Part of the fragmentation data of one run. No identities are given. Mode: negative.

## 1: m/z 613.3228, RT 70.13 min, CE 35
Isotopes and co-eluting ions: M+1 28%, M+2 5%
- 596.442: 999

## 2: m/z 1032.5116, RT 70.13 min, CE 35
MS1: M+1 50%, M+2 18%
- 290.221: 41
- 306.344: 94
- 308.157: 999
- 430.423: 67
- 563.416: 156
- 952.302: 44
- 954.414: 56
- 970.456: 272
- 986.886: 65
- 996.346: 75
- 1014.230: 335

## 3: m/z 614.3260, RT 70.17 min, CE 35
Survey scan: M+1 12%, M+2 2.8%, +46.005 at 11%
- 570.372: 41
- 596.391: 999

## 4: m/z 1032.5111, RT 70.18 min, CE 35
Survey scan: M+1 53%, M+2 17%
- 306.259: 58
- 308.103: 999
- 563.210: 272
- 565.294: 82
- 687.038: 48
- 699.423: 53
- 700.947: 55
- 701.621: 173
- 805.316: 46
- 911.028: 65
- 954.244: 55
- 958.160: 100
- 958.869: 170
- 969.382: 55
- 970.372: 208
- 985.880: 75
- 1013.382: 50
- 1014.392: 126

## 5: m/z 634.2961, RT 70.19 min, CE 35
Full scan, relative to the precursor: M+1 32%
- 254.002: 235
- 272.207: 999
- 299.109: 49
- 361.221: 264
- 588.163: 49
- 616.145: 69

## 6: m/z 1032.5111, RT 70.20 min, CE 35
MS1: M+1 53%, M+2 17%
- 308.243: 999
- 309.216: 218
- 479.208: 123
- 563.015: 148
- 564.251: 438
- 668.361: 78
- 703.732: 251
- 724.496: 50
- 809.607: 167
- 849.045: 46
- 892.148: 132
- 934.563: 146
- 971.491: 234
- 989.570: 92
- 1015.572: 217

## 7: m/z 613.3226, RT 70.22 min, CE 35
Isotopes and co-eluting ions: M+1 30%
- 570.221: 48
- 596.328: 999

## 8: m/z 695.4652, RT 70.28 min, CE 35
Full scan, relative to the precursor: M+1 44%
- 278.306: 53
- 279.332: 999
- 415.305: 586
- 433.318: 239
- 443.198: 57
- 631.048: 327
- 648.935: 69
- 651.349: 58
- 676.896: 120

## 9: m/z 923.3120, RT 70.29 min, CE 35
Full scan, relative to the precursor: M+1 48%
- 725.412: 53
- 727.298: 999
- 904.935: 116

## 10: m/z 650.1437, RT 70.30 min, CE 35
- 447.297: 40
- 473.533: 94
- 474.560: 71
- 527.542: 47
- 569.625: 88
- 573.658: 94
- 574.467: 42
- 587.455: 307
- 590.653: 47
- 595.352: 560
- 596.265: 77
- 603.219: 48
- 605.645: 126
- 606.285: 999
- 613.054: 314
- 631.196: 92
- 632.558: 110

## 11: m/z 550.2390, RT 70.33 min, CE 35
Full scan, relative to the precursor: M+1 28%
- 254.085: 351
- 272.192: 70
- 290.114: 461
- 306.149: 79
- 306.934: 47
- 308.118: 999
- 342.115: 145
- 454.169: 112
- 470.396: 72
- 504.764: 44
- 506.259: 110
- 514.299: 78
- 531.734: 45
- 532.339: 45

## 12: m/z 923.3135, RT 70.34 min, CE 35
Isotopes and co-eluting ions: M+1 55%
- 727.217: 999
- 781.172: 49
- 875.197: 72
- 905.106: 129

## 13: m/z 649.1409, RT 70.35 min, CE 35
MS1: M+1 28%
- 259.099: 80
- 423.412: 47
- 455.506: 57
- 473.514: 181
- 474.351: 66
- 527.717: 60
- 587.505: 290
- 588.394: 100
- 595.586: 197
- 596.414: 113
- 598.793: 53
- 604.318: 212
- 605.237: 136
- 606.277: 999
- 613.395: 229
- 614.495: 89
- 631.248: 105
- 632.318: 110

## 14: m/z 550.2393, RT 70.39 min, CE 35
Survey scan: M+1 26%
- 179.157: 58
- 254.091: 479
- 272.160: 113
- 290.026: 539
- 306.159: 40
- 308.120: 999
- 342.216: 87
- 454.405: 61
- 470.259: 99
- 496.303: 49
- 506.189: 102
- 514.130: 62
- 532.264: 40

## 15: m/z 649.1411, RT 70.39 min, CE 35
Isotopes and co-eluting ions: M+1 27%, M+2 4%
- 272.130: 61
- 473.459: 53
- 587.332: 52
- 595.227: 218
- 605.255: 999
- 613.195: 79

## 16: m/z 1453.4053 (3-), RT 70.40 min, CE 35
- 1285.609: 99
- 1289.701: 125
- 1295.606: 814
- 1309.619: 100
- 1310.324: 184
- 1327.789: 52
- 1350.975: 218
- 1362.420: 60
- 1419.192: 44
- 1422.914: 107
- 1424.071: 132
- 1424.986: 140
- 1427.016: 77
- 1428.929: 971
- 1432.314: 51
- 1433.037: 999
- 1438.894: 467
- 1828.930: 108
- 1829.798: 42
- 1838.199: 82
- 1943.571: 271
- 1965.760: 92

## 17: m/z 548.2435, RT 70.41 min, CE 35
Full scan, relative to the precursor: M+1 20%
- 179.113: 79
- 210.257: 53
- 254.092: 505
- 272.254: 117
- 288.005: 491
- 306.094: 999
- 340.232: 60
- 452.335: 127
- 470.439: 66
- 496.354: 66
- 504.225: 152
- 514.274: 123
- 530.065: 76

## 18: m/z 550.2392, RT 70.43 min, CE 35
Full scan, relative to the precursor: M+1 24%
- 179.031: 61
- 209.969: 56
- 236.097: 51
- 254.108: 488
- 272.159: 88
- 288.110: 69
- 290.081: 637
- 306.160: 54
- 307.068: 64
- 308.041: 999
- 342.106: 55
- 384.098: 47
- 454.257: 74
- 470.307: 40
- 496.255: 107
- 506.167: 136
- 514.236: 148
- 532.274: 66

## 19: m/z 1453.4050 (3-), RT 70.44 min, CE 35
- 1285.673: 134
- 1289.700: 75
- 1295.519: 847
- 1310.137: 240
- 1327.779: 68
- 1350.822: 166
- 1418.492: 61
- 1423.046: 235
- 1424.317: 210
- 1425.227: 73
- 1426.985: 82
- 1428.508: 160
- 1429.116: 687
- 1432.981: 999
- 1438.856: 518
- 1828.743: 77
- 1829.407: 123
- 1838.159: 76
- 1851.118: 54
- 1943.266: 89
- 1943.927: 163
- 1965.926: 122

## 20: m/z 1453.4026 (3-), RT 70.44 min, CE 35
- 1257.634: 48
- 1285.560: 120
- 1290.149: 55
- 1295.190: 125
- 1295.883: 752
- 1310.265: 186
- 1327.971: 42
- 1351.211: 203
- 1423.176: 178
- 1424.181: 95
- 1424.957: 170
- 1426.774: 51
- 1428.580: 80
- 1429.205: 750
- 1433.184: 999
- 1438.387: 78
- 1439.106: 413
- 1829.417: 143
- 1837.855: 44
- 1943.966: 218
- 1945.013: 47
- 1965.762: 73

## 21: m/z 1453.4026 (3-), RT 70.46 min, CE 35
- 1208.978: 68
- 1285.492: 113
- 1289.719: 66
- 1295.435: 999
- 1309.904: 285
- 1327.719: 81
- 1350.742: 214
- 1362.527: 59
- 1417.094: 63
- 1418.484: 133
- 1422.846: 342
- 1424.244: 261
- 1427.057: 72
- 1428.825: 949
- 1432.789: 924
- 1433.450: 120
- 1438.513: 260
- 1439.131: 142
- 1828.767: 92
- 1838.130: 64
- 1943.501: 314
- 1965.315: 97

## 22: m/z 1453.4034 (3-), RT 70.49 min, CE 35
- 1285.533: 148
- 1289.554: 129
- 1295.501: 805
- 1310.346: 155
- 1327.989: 74
- 1350.850: 175
- 1409.839: 65
- 1418.388: 60
- 1419.166: 58
- 1423.038: 237
- 1424.217: 128
- 1424.953: 98
- 1426.993: 106
- 1428.943: 797
- 1433.018: 999
- 1438.974: 392
- 1828.995: 142
- 1829.818: 54
- 1838.018: 74
- 1943.151: 65
- 1943.939: 217
- 1966.109: 92

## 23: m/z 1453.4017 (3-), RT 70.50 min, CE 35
- 1285.647: 168
- 1289.778: 120
- 1295.172: 75
- 1295.851: 911
- 1309.923: 95
- 1310.537: 131
- 1327.801: 60
- 1351.010: 200
- 1419.200: 67
- 1423.087: 248
- 1423.970: 109
- 1424.753: 249
- 1427.334: 111
- 1429.073: 999
- 1432.570: 193
- 1433.341: 937
- 1438.986: 646
- 1828.998: 108
- 1829.801: 61
- 1943.256: 66
- 1944.087: 338
- 1965.695: 120

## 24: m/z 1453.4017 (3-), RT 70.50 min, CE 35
- 1285.420: 151
- 1289.385: 116
- 1295.444: 999
- 1310.137: 224
- 1344.919: 61
- 1350.728: 195
- 1362.328: 88
- 1409.606: 55
- 1418.760: 108
- 1422.754: 187
- 1423.807: 154
- 1424.606: 213
- 1426.972: 137
- 1428.782: 889
- 1432.893: 934
- 1437.545: 42
- 1438.750: 394
- 1828.762: 165
- 1829.413: 58
- 1837.918: 84
- 1943.550: 256
- 1965.483: 144

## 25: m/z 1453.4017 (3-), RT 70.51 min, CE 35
- 1285.964: 174
- 1289.892: 77
- 1295.965: 999
- 1300.702: 56
- 1310.335: 229
- 1328.228: 54
- 1351.267: 184
- 1419.558: 82
- 1423.351: 250
- 1424.705: 229
- 1425.578: 81
- 1427.458: 102
- 1429.364: 949
- 1433.095: 593
- 1433.773: 541
- 1439.233: 575
- 1829.141: 75
- 1829.993: 148
- 1944.150: 284
- 1944.919: 69
- 1965.685: 55
- 1966.522: 116

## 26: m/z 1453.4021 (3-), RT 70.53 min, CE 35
- 1285.588: 124
- 1295.221: 159
- 1295.870: 769
- 1310.303: 210
- 1328.074: 82
- 1350.675: 87
- 1351.381: 96
- 1362.663: 84
- 1419.094: 81
- 1423.276: 192
- 1424.481: 144
- 1425.317: 111
- 1427.374: 77
- 1428.566: 140
- 1429.208: 761
- 1433.268: 999
- 1438.953: 449
- 1829.589: 109
- 1943.182: 95
- 1943.934: 162
- 1944.611: 85
- 1965.702: 98

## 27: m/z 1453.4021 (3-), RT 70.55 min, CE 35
- 1285.434: 214
- 1289.413: 110
- 1295.362: 981
- 1310.105: 261
- 1327.807: 104
- 1344.858: 56
- 1350.696: 211
- 1362.542: 60
- 1414.996: 55
- 1422.859: 303
- 1424.203: 165
- 1424.947: 106
- 1426.595: 74
- 1427.361: 99
- 1428.794: 989
- 1432.900: 999
- 1438.736: 419
- 1829.019: 219
- 1850.918: 105
- 1943.543: 294
- 1965.326: 62
- 1965.932: 83

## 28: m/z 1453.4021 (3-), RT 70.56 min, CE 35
- 1286.135: 92
- 1289.955: 96
- 1295.913: 826
- 1310.547: 162
- 1328.204: 68
- 1351.050: 100
- 1362.982: 87
- 1419.401: 70
- 1423.342: 188
- 1424.450: 197
- 1425.274: 139
- 1427.467: 71
- 1428.737: 142
- 1429.404: 808
- 1432.648: 92
- 1433.451: 999
- 1439.158: 559
- 1829.177: 76
- 1830.021: 100
- 1943.956: 239
- 1944.850: 98
- 1966.525: 90

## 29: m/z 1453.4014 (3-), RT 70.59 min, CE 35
- 1285.542: 65
- 1286.211: 78
- 1290.163: 77
- 1295.895: 890
- 1310.531: 279
- 1328.164: 80
- 1351.027: 120
- 1362.768: 78
- 1419.199: 72
- 1423.420: 177
- 1424.460: 124
- 1425.068: 125
- 1427.634: 94
- 1429.265: 977
- 1433.384: 999
- 1439.233: 556
- 1829.297: 107
- 1830.107: 75
- 1838.999: 59
- 1943.806: 148
- 1944.542: 184
- 1966.530: 78

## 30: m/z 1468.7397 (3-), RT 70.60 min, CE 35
- 521.042: 249
- 726.345: 122
- 809.452: 286
- 1038.502: 144
- 1110.071: 621
- 1240.055: 170
- 1313.395: 511
- 1326.172: 881
- 1445.475: 999
- 1450.641: 157
- 1656.245: 549
- 1927.067: 859
- 1944.864: 203

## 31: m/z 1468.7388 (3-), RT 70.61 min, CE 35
- 1030.647: 322
- 1151.629: 999
- 1296.291: 786
- 1316.109: 394
- 1370.392: 696
- 1377.588: 660
- 1433.673: 341
- 1446.427: 762
- 1447.656: 953
- 1449.193: 285
- 1454.358: 568
- 1455.412: 305
- 1943.986: 685

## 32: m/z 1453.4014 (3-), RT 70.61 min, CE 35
- 1285.298: 117
- 1289.314: 50
- 1295.191: 551
- 1309.968: 152
- 1350.588: 142
- 1392.297: 43
- 1418.227: 93
- 1422.638: 54
- 1423.801: 189
- 1424.647: 51
- 1426.950: 76
- 1428.684: 677
- 1429.311: 48
- 1432.761: 999
- 1438.663: 370
- 1578.567: 58
- 1814.000: 58
- 1828.930: 135
- 1859.654: 68
- 1934.209: 69
- 1943.332: 187
- 1965.472: 96

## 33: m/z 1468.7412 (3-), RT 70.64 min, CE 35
- 947.633: 165
- 948.890: 140
- 1209.050: 215
- 1308.692: 213
- 1391.968: 315
- 1433.569: 314
- 1438.189: 999
- 1439.661: 229
- 1447.366: 575
- 1703.944: 253
- 1829.414: 128
- 1879.107: 115
- 1929.876: 336
- 1945.031: 200

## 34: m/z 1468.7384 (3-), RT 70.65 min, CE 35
- 673.636: 321
- 1144.090: 304
- 1202.109: 110
- 1343.469: 345
- 1444.260: 623
- 1448.885: 999
- 1449.742: 284
- 1646.075: 161
- 1980.146: 329

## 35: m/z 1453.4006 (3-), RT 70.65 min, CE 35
- 1209.990: 43
- 1286.232: 147
- 1290.683: 64
- 1296.302: 908
- 1310.987: 225
- 1328.714: 49
- 1351.571: 129
- 1363.463: 83
- 1415.207: 44
- 1419.706: 44
- 1423.807: 218
- 1425.198: 275
- 1428.102: 108
- 1429.793: 890
- 1433.832: 999
- 1439.729: 560
- 1830.469: 125
- 1839.270: 47
- 1935.791: 55
- 1944.281: 55
- 1945.002: 243
- 1966.966: 111

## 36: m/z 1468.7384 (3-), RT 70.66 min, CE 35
- 807.266: 255
- 948.454: 216
- 949.481: 961
- 1280.235: 430
- 1296.205: 867
- 1433.711: 312
- 1439.037: 293
- 1450.489: 239
- 1454.159: 999
- 1921.478: 327
- 1965.246: 960

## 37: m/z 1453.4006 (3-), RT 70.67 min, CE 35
- 1285.223: 132
- 1295.324: 596
- 1300.126: 71
- 1310.027: 170
- 1321.632: 86
- 1350.536: 215
- 1362.284: 90
- 1416.837: 110
- 1422.844: 238
- 1423.811: 110
- 1424.525: 114
- 1426.529: 89
- 1428.763: 667
- 1432.543: 999
- 1438.702: 266
- 1593.857: 104
- 1828.909: 142
- 1837.877: 116
- 1934.312: 97
- 1943.252: 250
- 1956.626: 76
- 1965.213: 153

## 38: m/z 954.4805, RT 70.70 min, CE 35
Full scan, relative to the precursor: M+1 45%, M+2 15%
- 277.280: 48
- 309.210: 99
- 310.147: 51
- 327.281: 241
- 545.370: 224
- 589.282: 45
- 676.291: 51
- 823.464: 115
- 849.347: 602
- 867.444: 999
- 909.882: 63
- 910.637: 110
- 936.337: 738

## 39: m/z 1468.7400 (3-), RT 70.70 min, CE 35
- 950.334: 174
- 1151.675: 999
- 1291.419: 184
- 1374.466: 432
- 1404.677: 297
- 1430.712: 239
- 1453.799: 104
- 1613.630: 305
- 1978.423: 380
- 1985.787: 577

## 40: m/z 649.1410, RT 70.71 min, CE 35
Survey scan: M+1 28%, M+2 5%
- 210.050: 41
- 254.178: 259
- 272.169: 831
- 273.137: 50
- 375.333: 159
- 397.331: 42
- 415.120: 49
- 595.362: 64
- 605.231: 999
- 613.254: 43
- 631.338: 86

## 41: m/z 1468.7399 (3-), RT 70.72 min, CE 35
- 842.535: 199
- 949.587: 212
- 1145.293: 498
- 1336.359: 222
- 1410.542: 221
- 1426.331: 677
- 1444.923: 999
- 1937.349: 655

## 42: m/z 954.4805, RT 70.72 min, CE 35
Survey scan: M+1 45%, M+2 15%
- 309.335: 94
- 310.295: 101
- 311.257: 48
- 327.142: 213
- 328.211: 87
- 545.268: 173
- 546.223: 137
- 589.583: 41
- 677.276: 40
- 694.408: 43
- 824.052: 109
- 824.738: 48
- 834.551: 47
- 849.725: 172
- 850.446: 551
- 867.611: 242
- 868.545: 999
- 894.500: 122
- 910.767: 77
- 911.488: 190
- 937.318: 982

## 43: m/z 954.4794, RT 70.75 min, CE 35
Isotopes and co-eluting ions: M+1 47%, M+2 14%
- 277.284: 42
- 309.193: 82
- 310.307: 50
- 327.182: 235
- 545.239: 210
- 589.237: 45
- 676.323: 63
- 806.451: 42
- 823.380: 100
- 849.447: 729
- 867.345: 999
- 893.483: 71
- 909.564: 42
- 910.447: 181
- 935.564: 79
- 936.439: 736

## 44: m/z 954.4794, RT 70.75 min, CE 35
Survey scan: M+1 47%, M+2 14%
- 310.230: 59
- 327.183: 168
- 328.234: 45
- 545.288: 99
- 546.349: 151
- 590.334: 55
- 677.570: 52
- 824.452: 108
- 849.380: 132
- 850.449: 495
- 867.387: 134
- 868.529: 999
- 894.429: 90
- 910.857: 41
- 911.558: 218
- 936.448: 71
- 937.433: 644

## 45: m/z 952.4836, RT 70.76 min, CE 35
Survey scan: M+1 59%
- 307.300: 83
- 308.211: 69
- 325.226: 242
- 543.310: 292
- 587.410: 67
- 674.286: 117
- 821.391: 108
- 847.397: 534
- 865.548: 999
- 891.491: 100
- 908.520: 189
- 933.747: 60
- 934.403: 738

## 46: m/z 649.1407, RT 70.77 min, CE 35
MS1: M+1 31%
- 210.139: 50
- 254.154: 213
- 272.108: 999
- 273.198: 89
- 308.190: 49
- 375.118: 206
- 605.221: 394
- 630.921: 41

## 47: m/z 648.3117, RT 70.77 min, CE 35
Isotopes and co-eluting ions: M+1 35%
- 210.023: 44
- 254.155: 270
- 272.125: 999
- 308.277: 77
- 375.282: 237
- 588.135: 52

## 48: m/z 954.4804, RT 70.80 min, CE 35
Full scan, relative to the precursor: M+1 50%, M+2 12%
- 309.250: 96
- 310.179: 49
- 327.344: 264
- 545.247: 249
- 589.339: 50
- 676.334: 63
- 823.488: 106
- 849.351: 620
- 867.363: 999
- 893.551: 82
- 910.367: 251
- 935.797: 131
- 936.461: 631

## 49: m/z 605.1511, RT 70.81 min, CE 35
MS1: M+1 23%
- 269.049: 999
- 311.108: 47
- 443.237: 52
- 473.226: 384
- 545.243: 396
- 563.164: 784

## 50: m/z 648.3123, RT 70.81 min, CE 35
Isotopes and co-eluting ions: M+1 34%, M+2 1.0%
- 209.992: 63
- 254.072: 255
- 272.136: 999
- 308.228: 67
- 375.356: 281

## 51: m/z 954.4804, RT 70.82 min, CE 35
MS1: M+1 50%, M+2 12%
- 309.150: 82
- 310.245: 50
- 327.263: 138
- 328.246: 103
- 353.302: 40
- 545.300: 133
- 546.345: 167
- 564.314: 51
- 571.279: 53
- 590.333: 42
- 677.316: 57
- 808.374: 47
- 824.657: 41
- 849.534: 153
- 850.520: 412
- 867.774: 202
- 868.525: 950
- 894.354: 111
- 910.589: 45
- 911.499: 296
- 937.339: 999

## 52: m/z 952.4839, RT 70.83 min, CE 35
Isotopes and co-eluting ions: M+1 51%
- 307.146: 91
- 308.290: 67
- 325.174: 261
- 543.307: 363
- 569.239: 61
- 587.202: 45
- 630.839: 48
- 674.322: 78
- 821.439: 131
- 847.494: 590
- 865.439: 999
- 891.487: 127
- 908.500: 284
- 934.368: 844

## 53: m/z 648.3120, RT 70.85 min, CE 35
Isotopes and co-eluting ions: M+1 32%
- 210.119: 55
- 254.095: 198
- 272.134: 999
- 308.209: 41
- 375.352: 236

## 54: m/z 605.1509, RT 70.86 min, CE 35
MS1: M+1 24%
- 269.060: 999
- 311.190: 43
- 443.219: 41
- 473.243: 307
- 545.244: 276
- 563.309: 659

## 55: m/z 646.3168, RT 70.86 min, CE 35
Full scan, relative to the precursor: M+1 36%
- 254.114: 251
- 272.115: 999
- 306.183: 48
- 373.212: 230
- 581.988: 72
- 628.637: 55

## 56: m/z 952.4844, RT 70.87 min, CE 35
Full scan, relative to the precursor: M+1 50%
- 307.143: 70
- 325.259: 243
- 333.143: 46
- 543.376: 201
- 561.253: 59
- 569.474: 44
- 674.394: 41
- 680.286: 41
- 685.554: 52
- 790.529: 71
- 821.492: 206
- 846.891: 80
- 847.521: 476
- 865.438: 999
- 891.352: 118
- 908.570: 162
- 934.331: 792
- 935.104: 41

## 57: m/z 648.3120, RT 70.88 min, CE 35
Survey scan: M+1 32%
- 254.269: 72
- 272.092: 448
- 273.126: 133
- 308.114: 47
- 375.328: 83
- 376.363: 94
- 605.206: 999

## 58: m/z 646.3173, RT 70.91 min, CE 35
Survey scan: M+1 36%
- 210.120: 56
- 254.146: 206
- 272.127: 999
- 373.279: 274
- 582.094: 47

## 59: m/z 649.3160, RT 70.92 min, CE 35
- 254.197: 64
- 272.130: 322
- 273.116: 118
- 605.252: 999

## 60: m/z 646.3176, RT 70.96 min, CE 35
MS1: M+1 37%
- 254.229: 442
- 272.140: 999
- 306.099: 103
- 373.316: 258
- 582.028: 176
- 599.999: 65
- 602.219: 48
- 628.135: 62

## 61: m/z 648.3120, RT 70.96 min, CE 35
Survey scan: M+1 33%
- 272.168: 181
- 273.231: 55
- 375.331: 44
- 376.395: 49
- 605.194: 999

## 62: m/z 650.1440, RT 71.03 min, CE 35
- 254.154: 77
- 272.135: 136
- 273.037: 160
- 274.328: 46
- 308.378: 56
- 375.079: 45
- 376.392: 128
- 514.403: 42
- 603.702: 137
- 604.794: 55
- 606.200: 999
- 607.311: 51
- 613.306: 109
- 618.804: 54
- 631.301: 41

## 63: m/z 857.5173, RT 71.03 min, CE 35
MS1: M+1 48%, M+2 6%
- 279.274: 999
- 297.071: 95
- 413.418: 73
- 415.260: 592
- 575.499: 76
- 577.326: 641
- 579.343: 45
- 595.343: 134
- 693.422: 112
- 695.544: 62
- 725.150: 112
- 794.778: 41
- 811.493: 69
- 813.855: 74

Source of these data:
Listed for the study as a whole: Petroselinum crispum, blank sample
Acquired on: LTQ-FT (Thermo Fisher Scientific)
Sample: cultivar: Paramount; organism: Petroselinum crispum; tissue: shoot
Project: LC-MS analysis of parsley
Repository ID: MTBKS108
